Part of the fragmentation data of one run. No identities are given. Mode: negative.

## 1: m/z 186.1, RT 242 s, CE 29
#Mass | relative abundance
90.8 | 22
91.8 | 25
92.8 | 23
123.9 | 41
125.0 | 31
146.9 | 29
148.0 | 44
166.0 | 39
167.0 | 100
168.0 | 67

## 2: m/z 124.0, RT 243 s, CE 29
#Mass | relative abundance
59.9 | 4
60.7 | 5
61.7 | 100
79.2 | 25
79.9 | 54
90.7 | 8
91.7 | 3
103.8 | 4
104.9 | 15
123.9 | 41

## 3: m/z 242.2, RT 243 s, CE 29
#Mass | relative abundance
181.1 | 62
182.1 | 7
224.1 | 4
225.1 | 100
226.2 | 13

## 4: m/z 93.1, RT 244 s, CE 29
#Mass | relative abundance
92.1 | 9
92.8 | 100

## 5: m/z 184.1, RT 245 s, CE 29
#Mass | relative abundance
88.8 | 41
120.8 | 32
123.6 | 34
138.9 | 26
140.0 | 26
140.9 | 32
145.9 | 34
147.0 | 25
164.9 | 77
165.9 | 100

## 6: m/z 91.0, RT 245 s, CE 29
#Mass | relative abundance
77.0 | 1
89.1 | 1
90.7 | 100

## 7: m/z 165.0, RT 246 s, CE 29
#Mass | relative abundance
73.8 | 32
74.8 | 20
92.8 | 26
120.8 | 31
132.9 | 32
135.8 | 24
136.9 | 100
147.0 | 69
148.9 | 74
164.9 | 30

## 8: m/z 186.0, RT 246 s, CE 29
#Mass | relative abundance
90.8 | 23
91.7 | 23
92.8 | 24
124.0 | 45
124.9 | 26
146.9 | 45
147.9 | 40
165.9 | 40
166.9 | 100
167.8 | 54

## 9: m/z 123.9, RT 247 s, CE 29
#Mass | relative abundance
59.8 | 5
61.8 | 100
79.2 | 40
79.8 | 39
90.8 | 6
91.8 | 8
103.8 | 8
104.6 | 25
105.9 | 5
123.9 | 43

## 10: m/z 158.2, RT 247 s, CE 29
#Mass | relative abundance
157.1 | 5
158.1 | 100

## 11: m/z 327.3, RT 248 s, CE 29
#Mass | relative abundance
171.0 | 100
172.0 | 7
200.9 | 19
211.1 | 13
221.1 | 4
229.1 | 23
239.1 | 10
291.3 | 31
292.3 | 4
309.2 | 15

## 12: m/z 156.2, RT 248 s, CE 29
#Mass | relative abundance
110.9 | 1
156.0 | 100

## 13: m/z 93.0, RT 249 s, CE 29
#Mass | relative abundance
60.9 | 1
92.7 | 100

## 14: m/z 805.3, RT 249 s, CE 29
#Mass | relative abundance
682.3 | 4
771.5 | 4
773.5 | 100
774.5 | 25

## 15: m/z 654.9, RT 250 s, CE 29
#Mass | relative abundance
327.3 | 100
610.5 | 1
622.5 | 2

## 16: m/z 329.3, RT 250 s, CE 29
#Mass | relative abundance
171.0 | 25
172.1 | 27
211.0 | 26
212.0 | 46
222.1 | 19
229.0 | 51
230.1 | 100
240.1 | 21
292.2 | 87
310.2 | 33

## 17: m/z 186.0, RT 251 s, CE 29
#Mass | relative abundance
90.7 | 21
91.9 | 21
92.7 | 21
123.9 | 54
124.9 | 22
146.9 | 48
147.9 | 46
165.9 | 57
166.9 | 100
167.9 | 45

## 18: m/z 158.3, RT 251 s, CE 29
#Mass | relative abundance
157.1 | 15
158.1 | 100

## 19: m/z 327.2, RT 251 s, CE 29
#Mass | relative abundance
171.0 | 100
172.0 | 7
201.1 | 15
211.1 | 16
221.1 | 9
229.1 | 40
239.1 | 11
291.2 | 55
292.2 | 8
309.2 | 30

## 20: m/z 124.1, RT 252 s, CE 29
#Mass | relative abundance
59.7 | 6
61.6 | 100
79.2 | 25
79.8 | 61
90.8 | 10
91.8 | 7
96.8 | 6
103.8 | 7
104.9 | 22
123.9 | 88

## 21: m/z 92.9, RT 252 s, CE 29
#Mass | relative abundance
62.0 | 1
71.9 | 1
92.8 | 100

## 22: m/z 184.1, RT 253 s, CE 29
#Mass | relative abundance
88.9 | 39
90.9 | 20
120.8 | 27
139.1 | 35
144.9 | 18
145.8 | 34
147.0 | 24
155.0 | 19
165.0 | 87
165.9 | 100

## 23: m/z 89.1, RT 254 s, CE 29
#Mass | relative abundance
87.8 | 13
88.7 | 100

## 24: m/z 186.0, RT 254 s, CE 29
#Mass | relative abundance
90.7 | 24
91.8 | 26
115.9 | 19
124.0 | 38
124.9 | 22
147.0 | 50
148.0 | 40
165.8 | 51
166.9 | 100
167.9 | 34

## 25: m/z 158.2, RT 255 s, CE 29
#Mass | relative abundance
157.0 | 15
158.0 | 100

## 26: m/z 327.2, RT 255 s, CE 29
#Mass | relative abundance
171.0 | 100
183.0 | 19
200.9 | 37
211.1 | 21
229.1 | 29
239.2 | 17
291.3 | 65
292.1 | 11
308.5 | 26
309.3 | 79

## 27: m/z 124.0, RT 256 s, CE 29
#Mass | relative abundance
61.6 | 100
79.2 | 39
79.8 | 50
90.8 | 6
91.7 | 7
92.9 | 5
96.8 | 4
103.8 | 7
104.9 | 31
123.9 | 69

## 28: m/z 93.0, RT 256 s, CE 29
#Mass | relative abundance
59.9 | 1
92.7 | 100

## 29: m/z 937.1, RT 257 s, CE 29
#Mass | relative abundance
319.1 | 64
379.2 | 49
496.5 | 56
657.0 | 72
676.5 | 54
786.8 | 100
795.3 | 74
821.5 | 82
914.8 | 64
918.7 | 81

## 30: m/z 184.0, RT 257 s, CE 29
#Mass | relative abundance
88.9 | 56
119.9 | 16
120.9 | 18
132.8 | 16
139.0 | 29
140.0 | 16
146.0 | 28
146.9 | 28
164.8 | 86
166.0 | 100

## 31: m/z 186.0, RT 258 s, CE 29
#Mass | relative abundance
90.9 | 27
91.8 | 27
92.8 | 31
123.0 | 21
123.9 | 38
146.9 | 47
148.0 | 42
165.9 | 62
167.0 | 100
168.1 | 39

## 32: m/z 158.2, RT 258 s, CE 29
#Mass | relative abundance
157.1 | 21
158.1 | 100

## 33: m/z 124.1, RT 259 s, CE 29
#Mass | relative abundance
61.1 | 5
61.8 | 100
78.5 | 6
79.7 | 85
90.8 | 9
91.6 | 10
92.7 | 7
103.9 | 4
104.9 | 23
123.8 | 77

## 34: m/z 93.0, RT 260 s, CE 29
#Mass | relative abundance
61.9 | 1
92.7 | 100

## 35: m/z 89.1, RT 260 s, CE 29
#Mass | relative abundance
70.9 | 1
88.8 | 100

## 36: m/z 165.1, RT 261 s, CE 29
#Mass | relative abundance
74.8 | 28
92.8 | 32
101.0 | 32
121.0 | 29
132.9 | 50
135.9 | 23
136.8 | 69
147.0 | 71
148.8 | 100
165.1 | 44

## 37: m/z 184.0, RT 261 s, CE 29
#Mass | relative abundance
88.8 | 69
120.9 | 26
132.9 | 20
138.9 | 34
140.1 | 28
146.0 | 51
146.9 | 41
155.0 | 20
165.0 | 100
166.0 | 90

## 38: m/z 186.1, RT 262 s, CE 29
#Mass | relative abundance
90.9 | 20
92.8 | 20
123.9 | 40
124.8 | 23
141.0 | 17
146.8 | 49
147.8 | 47
165.8 | 40
166.9 | 100
168.0 | 50

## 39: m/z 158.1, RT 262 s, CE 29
#Mass | relative abundance
157.2 | 27
158.1 | 100

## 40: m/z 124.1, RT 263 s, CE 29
#Mass | relative abundance
59.8 | 10
61.8 | 100
79.7 | 71
90.7 | 12
91.7 | 8
92.7 | 3
96.8 | 4
103.8 | 10
104.9 | 31
123.9 | 61

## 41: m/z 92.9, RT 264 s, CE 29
#Mass | relative abundance
60.0 | 1
89.9 | 1
92.7 | 100

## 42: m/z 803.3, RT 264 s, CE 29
#Mass | relative abundance
727.4 | 2
771.4 | 100
772.4 | 7

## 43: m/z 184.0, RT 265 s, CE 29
#Mass | relative abundance
88.7 | 66
120.0 | 27
139.0 | 26
140.0 | 34
140.9 | 24
145.8 | 41
146.9 | 25
164.4 | 27
165.1 | 47
166.0 | 100

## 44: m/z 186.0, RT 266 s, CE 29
#Mass | relative abundance
90.9 | 21
91.7 | 31
115.9 | 21
121.9 | 21
123.8 | 32
146.9 | 46
147.9 | 41
165.9 | 44
166.9 | 100
168.0 | 43

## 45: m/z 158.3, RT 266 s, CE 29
#Mass | relative abundance
114.8 | 1
158.1 | 100

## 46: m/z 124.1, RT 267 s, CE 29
#Mass | relative abundance
59.8 | 5
61.7 | 100
78.8 | 5
79.8 | 75
90.7 | 11
91.8 | 6
92.7 | 4
103.8 | 8
104.9 | 26
123.8 | 59

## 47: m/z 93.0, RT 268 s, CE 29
#Mass | relative abundance
60.9 | 1
71.9 | 1
90.1 | 1
92.8 | 100

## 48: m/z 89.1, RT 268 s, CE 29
#Mass | relative abundance
87.9 | 17
88.8 | 100

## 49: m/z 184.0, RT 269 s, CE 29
#Mass | relative abundance
88.8 | 57
119.8 | 17
120.9 | 27
139.0 | 27
140.1 | 17
145.8 | 41
146.8 | 32
154.9 | 17
165.0 | 100
166.0 | 97

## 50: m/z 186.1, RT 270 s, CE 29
#Mass | relative abundance
90.9 | 19
91.7 | 20
92.8 | 23
123.9 | 38
125.0 | 20
146.9 | 35
148.0 | 40
166.0 | 38
166.9 | 100
167.9 | 43

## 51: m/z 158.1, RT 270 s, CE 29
#Mass | relative abundance
113.0 | 1
139.0 | 1
158.1 | 100

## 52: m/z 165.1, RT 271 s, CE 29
#Mass | relative abundance
73.7 | 29
100.9 | 41
101.9 | 28
120.9 | 60
133.0 | 61
136.1 | 57
137.0 | 100
147.0 | 81
148.9 | 93
164.8 | 49

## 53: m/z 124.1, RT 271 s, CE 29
#Mass | relative abundance
59.7 | 8
61.1 | 6
61.8 | 100
79.5 | 78
90.9 | 7
91.8 | 5
103.9 | 10
104.8 | 30
105.7 | 6
123.8 | 88

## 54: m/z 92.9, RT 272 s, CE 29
#Mass | relative abundance
71.0 | 1
92.8 | 100

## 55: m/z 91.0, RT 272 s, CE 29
#Mass | relative abundance
72.0 | 1
73.0 | 1
76.9 | 1
90.7 | 100

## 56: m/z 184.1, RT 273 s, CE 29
#Mass | relative abundance
88.8 | 33
91.8 | 18
92.9 | 16
120.8 | 19
123.7 | 17
138.9 | 16
145.9 | 28
146.8 | 22
164.8 | 62
165.9 | 100

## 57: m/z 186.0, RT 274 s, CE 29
#Mass | relative abundance
90.8 | 23
91.9 | 28
92.9 | 26
124.0 | 38
124.9 | 24
146.9 | 42
147.8 | 52
165.8 | 36
167.0 | 100
167.9 | 44

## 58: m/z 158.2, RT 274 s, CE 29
#Mass | relative abundance
112.9 | 1
114.8 | 1
158.1 | 100

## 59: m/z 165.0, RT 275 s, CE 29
#Mass | relative abundance
73.8 | 31
92.8 | 27
101.9 | 22
120.8 | 32
133.0 | 41
135.7 | 35
136.9 | 82
146.9 | 65
148.9 | 100
164.8 | 46

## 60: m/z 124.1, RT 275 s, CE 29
#Mass | relative abundance
60.0 | 8
61.7 | 100
79.6 | 76
90.9 | 8
91.7 | 4
92.9 | 3
96.8 | 3
103.8 | 5
104.9 | 21
123.9 | 68

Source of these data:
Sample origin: Nicotiana tabacum
Method: LC-MS negative ion mode, Thermo LTQ
Strain: White Burley
Material: leaf
Project: M-CMV infected Nicotiana tabacum
Repository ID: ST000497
